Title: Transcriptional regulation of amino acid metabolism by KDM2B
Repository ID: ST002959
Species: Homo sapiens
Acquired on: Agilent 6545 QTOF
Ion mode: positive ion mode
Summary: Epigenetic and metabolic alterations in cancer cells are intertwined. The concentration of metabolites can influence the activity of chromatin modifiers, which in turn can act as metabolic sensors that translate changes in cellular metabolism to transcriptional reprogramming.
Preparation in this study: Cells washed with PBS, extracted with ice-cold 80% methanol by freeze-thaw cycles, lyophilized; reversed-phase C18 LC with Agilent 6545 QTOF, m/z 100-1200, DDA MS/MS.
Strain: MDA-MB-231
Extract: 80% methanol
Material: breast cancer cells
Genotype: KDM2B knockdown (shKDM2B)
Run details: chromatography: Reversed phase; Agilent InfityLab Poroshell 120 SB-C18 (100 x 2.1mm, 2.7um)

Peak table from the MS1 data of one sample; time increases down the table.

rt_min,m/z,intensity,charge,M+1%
14.06,533.3243,5.8e5,1,33
14.06,183.1738,1.8e5,-,-
14.10,315.1220,1.2e6,1,18
14.10,360.1798,6.5e5,1,24
14.10,288.2524,2.7e5,-,-
14.10,150.0627,1.8e5,-,-
14.11,285.2892,8.1e5,1,16
14.11,181.0377,7.2e5,-,-
14.11,117.1022,2.8e5,-,-
14.12,298.2732,1.7e5,-,-
14.13,245.1742,9.0e5,-,-
14.13,259.1897,8.8e5,-,-
14.13,294.2055,7.9e5,-,-
14.13,221.1167,6.1e5,1,16
14.13,277.1793,4.1e5,1,17
14.13,271.2736,3.6e5,-,-
14.13,267.1563,2.6e5,-,-
14.13,227.1634,2.6e5,-,-
14.13,322.2372,2.3e5,-,-
14.14,129.1272,4.3e5,-,-
14.14,253.1790,2.8e5,-,-
14.15,270.2614,2.1e5,-,-
14.17,426.1323,8.2e5,1,28
14.17,186.2210,5.0e5,-,-
14.17,333.2165,2.9e5,-,-
14.17,163.1326,2.4e5,-,-
14.17,203.1421,1.8e5,-,-
14.18,265.1790,5.8e5,1,18
14.18,136.1117,1.8e5,-,-
14.19,301.2847,6.8e5,-,-
14.19,209.1533,5.1e5,-,-
14.19,280.1874,2.5e5,-,-
14.20,288.2891,1.2e6,1,18
14.20,304.1660,3.5e5,-,-
14.20,296.1846,2.8e5,-,-
14.20,319.1663,1.7e5,-,-
14.21,407.1122,1.4e6,1,26
14.21,287.1401,7.0e5,-,-
14.21,177.0541,4.1e5,-,-
14.21,111.1169,4.0e5,-,-
14.21,217.1792,3.5e5,-,-
14.21,185.1531,2.4e5,-,-
14.21,198.1849,1.8e5,-,-
14.22,131.0102,1.8e5,-,-
14.22,127.1115,1.5e5,-,-
14.24,270.3144,1.1e6,1,19
14.24,490.2793,4.4e5,1,29
14.24,488.3008,3.8e5,1,30
14.24,136.0214,2.1e5,-,-
14.24,486.2653,2.0e5,-,-
14.24,267.2674,1.9e5,-,-
14.24,476.2451,1.8e5,-,-
14.24,357.3102,1.6e5,-,-
14.24,281.1373,1.6e5,-,-
14.25,252.1712,1.9e5,-,-
14.25,458.2334,1.6e5,1,25
14.26,346.3095,4.1e5,1,28
14.26,310.2002,1.7e5,-,-
14.28,227.1996,1.6e5,-,-
14.29,220.1454,3.1e5,-,-
14.32,309.0913,2.1e5,-,-
14.32,318.2988,2.1e5,-,-
14.32,169.1220,1.8e5,-,-
14.33,153.0907,1.6e5,-,-
14.35,267.1947,2.4e5,-,-
14.35,237.1842,2.3e5,-,-
14.36,285.2053,2.8e5,-,-
14.36,185.1644,1.7e5,-,-
14.37,322.1643,2.5e5,-,-
14.37,104.0755,2.2e5,-,-
14.39,86.0969,1.9e5,-,-
14.40,359.2415,1.9e5,-,-
14.41,392.2535,5.0e5,1,23
14.41,409.2808,4.9e5,1,23
14.41,288.1950,2.5e5,-,-
14.42,116.1433,5.4e5,-,-
14.42,426.3200,2.2e5,-,-
14.43,260.1850,9.7e5,1,12
14.43,338.2314,3.7e5,1,22
14.43,229.1430,2.7e5,-,-
14.43,136.1117,1.9e5,-,-
14.43,151.1476,1.7e5,-,-
14.44,287.2208,2.5e5,-,-
14.46,213.1841,2.9e5,-,-
14.47,302.1957,3.6e5,-,-
14.48,225.1953,9.8e5,-,-
14.48,312.2164,1.6e5,-,-
14.49,254.2106,5.9e5,-,-
14.49,185.1530,5.0e5,-,-
14.49,167.1427,2.6e5,-,-
14.49,202.1798,2.4e5,-,-
14.49,111.0805,1.9e5,-,-
14.49,229.1792,1.8e5,-,-
14.49,127.0387,1.7e5,-,-
14.49,130.9874,1.6e5,-,-
14.49,176.0928,1.6e5,-,-
14.50,220.2051,4.3e5,-,-
14.50,136.0213,3.0e5,-,-
14.50,231.1373,2.6e5,-,-
14.50,311.2324,2.1e5,-,-
14.50,317.2792,1.6e5,-,-
14.51,506.2018,2.8e5,1,23
14.51,101.0599,1.9e5,-,-
14.53,117.1022,3.7e5,-,-
14.53,331.1164,3.2e5,-,-
14.53,370.2575,2.4e5,-,-
14.54,348.1427,2.5e5,1,21
14.55,159.1124,1.2e6,-,-
14.55,116.0706,6.1e5,-,-
14.55,353.2216,3.0e5,1,27
14.55,233.1526,2.8e5,-,-
14.55,227.1996,2.3e5,-,-
14.55,250.1795,2.1e5,-,-
14.55,304.2476,1.7e5,-,-
14.56,128.1068,3.8e5,-,-
14.56,437.0308,3.1e5,1,19
14.56,318.2262,2.5e5,-,-
14.56,101.0963,2.1e5,-,-
14.56,219.1735,1.9e5,-,-
14.56,121.1010,1.6e5,-,-
14.56,127.1114,1.6e5,-,-
14.58,478.2637,4.8e5,1,24
14.58,271.2259,4.4e5,-,-
14.60,310.1999,1.4e6,1,19
14.60,187.1257,1.3e6,-,-
14.60,265.1788,2.8e5,1,19
14.61,259.1897,3.2e5,-,-
14.61,245.1743,3.1e5,-,-
14.61,443.1118,2.8e5,1,30
14.61,282.2056,2.7e5,-,-
14.61,183.1738,1.9e5,-,-
14.61,334.2212,1.8e5,-,-
14.61,483.3422,1.7e5,-,-
14.62,163.9872,5.9e5,-,-
14.62,286.2365,2.6e5,-,-
14.64,239.2109,3.6e5,-,-
14.64,261.1794,2.2e5,-,-
14.65,306.1617,3.7e5,-,-
14.65,221.1530,2.0e5,-,-
14.65,210.1848,1.8e5,-,-
14.65,347.3257,1.6e5,-,-
14.68,336.1038,4.6e5,1,29
14.68,256.2263,3.1e5,-,-
14.68,319.0774,1.7e5,-,-
14.69,309.2048,5.0e5,-,-
14.69,442.2788,3.6e5,-,-
14.69,399.1199,3.2e5,1,27
14.69,375.3001,2.8e5,-,-
14.69,326.2319,1.6e5,-,-
14.70,430.8876,8.4e5,1,12
14.70,447.9144,8.3e5,-,-
14.70,449.9102,7.6e5,-,-
14.70,355.1486,5.1e5,-,-
14.70,428.8906,4.8e5,-,-
14.70,445.9161,4.0e5,-,-
14.70,434.8811,3.3e5,-,-
14.70,451.9079,2.9e5,-,-
14.70,295.2259,1.8e5,-,-
14.70,372.1756,1.7e5,-,-
14.71,279.2312,1.9e5,-,-
14.71,475.9448,1.6e5,-,-
14.72,257.2103,1.4e6,-,-
14.72,243.1946,1.2e6,-,-
14.72,219.1950,4.6e5,-,-
14.72,236.2215,4.3e5,-,-
14.73,311.2323,6.0e5,1,19
14.73,255.1946,2.3e5,-,-
14.75,153.1271,2.7e5,-,-
14.75,209.1892,2.0e5,-,-
14.75,256.1903,1.9e5,-,-
14.75,139.1114,1.6e5,-,-
14.76,185.1644,1.8e5,-,-
14.77,197.1897,2.4e5,-,-
14.78,294.2053,1.1e6,-,-
14.78,260.2213,5.4e5,-,-
14.78,285.2050,4.7e5,-,-
14.78,299.2208,3.6e5,-,-
14.78,289.0848,3.5e5,-,-
14.78,221.1167,3.0e5,-,-
14.78,322.2369,1.7e5,-,-
14.79,262.2007,9.6e5,1,11
14.79,267.1948,5.3e5,-,-
14.79,302.2317,3.7e5,-,-
14.79,269.2101,2.8e5,-,-
14.80,211.1689,7.2e5,1,15
14.80,310.1999,4.4e5,-,-
14.80,376.2691,4.1e5,1,29
14.80,111.1168,2.8e5,-,-
14.80,320.2427,2.6e5,-,-
14.80,104.1072,2.5e5,-,-
14.80,359.2416,2.0e5,-,-
14.84,335.1955,6.1e5,1,23
14.84,352.2219,6.0e5,-,-
14.84,272.2573,3.6e5,-,-
14.85,483.1430,1.1e6,1,29
14.85,287.2208,5.1e5,-,-
14.85,276.2165,4.8e5,-,-
14.85,259.1898,2.7e5,-,-
14.85,273.2055,2.0e5,-,-
14.86,324.2158,2.3e5,-,-
14.86,181.1583,1.8e5,-,-
14.87,167.1063,1.7e5,-,-
14.88,297.2413,3.7e5,1,27
14.88,322.2001,2.0e5,-,-
14.88,314.2682,1.9e5,-,-
14.90,123.0803,3.5e5,-,-
14.92,291.1949,3.1e5,-,-
14.92,302.1383,2.5e5,-,-
14.93,349.1059,1.2e6,1,18
14.93,354.2838,5.3e5,1,13
14.93,153.0907,1.8e5,-,-
14.94,197.1530,2.3e5,-,-
14.94,253.2153,2.0e5,-,-
14.94,262.2009,1.7e5,-,-
14.95,104.0755,2.4e5,-,-
14.95,272.2212,2.4e5,-,-
14.97,421.1270,2.5e5,-,-
14.97,185.1530,1.7e5,-,-
14.98,130.9626,2.0e5,-,-
14.99,203.1060,1.1e6,1,12
14.99,294.2051,1.0e6,-,-
14.99,221.1167,9.2e5,1,13
14.99,293.1739,5.2e5,-,-
14.99,322.2371,3.3e5,-,-
14.99,238.1430,2.9e5,-,-
14.99,183.1009,1.7e5,-,-
15.00,117.0910,2.7e5,-,-
15.01,372.1346,1.2e6,1,20
15.01,313.2365,6.3e5,1,19
15.01,400.1669,3.1e5,1,35
15.02,297.2889,3.1e5,-,-
15.02,374.1589,1.9e5,-,-
15.02,334.2214,1.7e5,-,-
15.04,295.2260,5.0e5,-,-
15.04,262.2370,2.2e5,-,-
15.04,130.9874,1.8e5,-,-
15.05,166.9846,7.0e5,-,-
15.05,270.2417,6.3e5,-,-
15.05,517.3298,1.7e5,-,-
15.05,280.1874,1.7e5,-,-
15.06,305.1735,8.7e5,1,19
15.06,236.0735,8.1e5,-,-
15.06,404.2639,4.8e5,1,27
15.06,322.2001,4.6e5,1,21
15.06,248.1848,2.2e5,-,-
15.06,256.2992,1.9e5,-,-
15.06,279.1582,1.9e5,-,-
15.07,163.1326,2.5e5,-,-
15.07,127.0388,1.7e5,-,-
15.08,234.1613,1.3e6,-,-
15.08,329.1522,3.9e5,-,-
15.08,274.2365,3.5e5,-,-
15.08,191.1536,2.2e5,-,-
15.09,301.1768,8.7e5,1,21
15.09,365.1402,8.2e5,1,22
15.09,379.1193,6.9e5,1,22
15.09,363.1463,3.2e5,-,-
15.09,336.1039,2.8e5,-,-
15.09,620.3622,2.1e5,-,-
15.09,339.3351,2.0e5,-,-
15.09,319.0773,1.8e5,-,-
15.10,307.2468,3.4e5,-,-
15.12,269.2102,3.4e5,-,-
15.12,136.0214,2.7e5,-,-
15.12,185.1644,2.3e5,-,-
15.13,197.1898,2.3e5,-,-
15.13,485.1221,2.0e5,-,-
15.14,362.2525,4.7e5,1,17
15.14,104.1071,2.9e5,-,-
15.14,360.1797,1.9e5,-,-
15.14,281.2468,1.8e5,-,-
15.15,345.2260,3.8e5,-,-
15.15,343.1527,2.3e5,-,-
15.15,221.1530,1.8e5,-,-
15.15,151.1114,1.6e5,-,-
15.16,333.1179,2.2e5,-,-
15.16,285.2412,2.0e5,-,-
15.16,255.1946,1.8e5,-,-
15.17,332.1188,1.0e6,-,-
15.17,853.2253,4.9e5,1,59
15.17,527.0424,3.1e5,-,-
15.17,449.0990,2.6e5,-,-
15.17,334.1148,1.6e5,-,-
15.19,130.9625,1.9e5,-,-
15.20,286.2366,2.6e5,-,-
15.20,251.1997,1.9e5,-,-
15.21,274.2006,5.0e5,-,-
15.22,262.2008,5.4e5,-,-
15.22,104.0755,2.7e5,-,-
15.22,130.9873,2.0e5,-,-
15.23,318.2989,9.1e5,1,25
15.23,225.1840,6.6e5,-,-
15.23,177.0066,2.0e5,-,-
15.27,352.2952,1.2e6,-,-
15.27,301.1880,1.1e6,-,-
15.27,379.1308,7.2e5,1,17
15.27,243.1946,7.2e5,-,-
15.27,330.2626,7.1e5,1,31
15.27,163.1115,7.1e5,1,12
15.27,366.2745,4.9e5,-,-
15.27,267.1949,3.9e5,-,-
15.27,285.2048,3.1e5,-,-
15.27,197.1894,2.8e5,-,-
15.27,315.0917,2.7e5,-,-
15.27,299.2577,2.1e5,-,-
15.27,317.2673,2.1e5,-,-
15.27,363.1580,2.0e5,-,-
15.28,302.2318,4.5e5,-,-
15.29,147.0437,4.3e5,-,-
15.29,203.1060,2.7e5,-,-
15.29,265.2155,1.8e5,-,-
15.30,221.1167,1.4e6,1,14
15.30,191.0848,1.2e6,-,-
15.30,223.0630,7.7e5,-,-
15.30,300.2889,4.4e5,-,-
15.30,104.1070,3.9e5,-,-
15.30,294.2421,3.6e5,-,-
15.30,136.1117,2.6e5,-,-
15.30,409.1298,2.0e5,-,-
15.30,270.2419,1.8e5,-,-
15.30,143.1064,1.7e5,-,-
15.30,200.1638,1.7e5,-,-
15.31,193.1583,4.8e5,-,-
15.31,272.2575,2.3e5,-,-
15.31,444.4578,1.7e5,-,-
15.32,273.2054,9.8e5,-,-
15.32,276.2162,5.4e5,-,-
15.32,117.1022,3.2e5,-,-
15.32,216.1953,2.9e5,-,-
15.33,374.3410,2.4e5,-,-
15.33,181.1583,2.0e5,-,-
15.35,282.2056,3.3e5,-,-
15.35,197.1530,1.8e5,-,-
15.35,223.1687,1.6e5,-,-
15.37,297.2888,1.0e6,-,-
15.37,411.1214,3.2e5,-,-
15.37,127.1115,1.5e5,-,-
15.38,221.1526,3.3e5,-,-
15.38,90.0916,1.8e5,-,-
15.38,346.1341,1.8e5,-,-
15.39,229.1982,8.5e5,-,-
15.39,344.2786,1.6e5,-,-
15.40,297.0817,1.0e6,-,-
15.40,274.2365,9.7e5,1,14
15.40,181.0377,6.5e5,-,-
15.40,302.2678,2.7e5,-,-
15.40,169.0855,2.7e5,-,-
15.40,290.1587,1.6e5,-,-
15.42,163.0749,1.4e6,-,-
15.42,343.1527,1.4e6,1,24
15.42,101.0599,2.7e5,-,-
15.42,298.0809,2.2e5,-,-
15.42,299.2208,1.8e5,-,-
15.42,418.2448,1.7e5,-,-
15.43,458.1799,1.1e6,1,24
15.43,119.0855,5.0e5,-,-
15.43,388.2108,1.7e5,-,-
15.44,236.0734,9.2e5,-,-
15.44,174.1274,6.6e5,-,-
15.44,209.1529,3.7e5,-,-
15.44,121.1010,1.7e5,-,-
15.45,227.1997,4.4e5,-,-
15.45,288.2160,3.8e5,-,-
15.45,104.0755,3.0e5,-,-
15.45,467.3473,1.6e5,1,50
15.46,450.3200,2.8e5,1,29
15.46,362.2891,2.3e5,-,-
15.46,167.1063,2.0e5,-,-
15.46,173.1319,2.0e5,-,-
15.46,256.2628,1.9e5,-,-
15.46,270.2419,1.8e5,-,-
15.47,290.2313,4.9e5,-,-
15.47,301.2363,4.0e5,-,-
15.47,287.2209,2.5e5,-,-
15.47,339.3348,2.3e5,-,-
15.47,327.2520,2.2e5,-,-
15.47,428.1212,1.9e5,-,-
15.47,237.0771,1.7e5,-,-
15.48,221.1532,1.1e6,1,16
15.48,203.1424,1.6e5,-,-
15.50,452.3211,3.9e5,-,-
15.50,375.2182,3.6e5,-,-
15.50,267.2673,2.7e5,-,-
15.50,139.1113,1.8e5,-,-
15.50,334.2212,1.7e5,-,-
15.51,288.2529,1.0e6,1,20
15.51,443.1120,4.1e5,1,28
15.51,281.2468,2.4e5,1,28
15.51,272.2940,1.7e5,-,-
15.52,426.3201,5.3e5,-,-
15.54,215.1820,7.0e5,-,-
15.54,311.3051,7.0e5,-,-
15.54,538.3504,3.8e5,1,24
15.54,299.2319,2.9e5,-,-
15.54,455.1115,1.6e5,-,-
15.55,471.1069,4.4e5,1,41
15.57,269.2101,5.0e5,-,-
15.57,127.0732,2.0e5,-,-
15.60,324.2158,1.0e6,-,-
15.60,286.2365,8.2e5,1,26
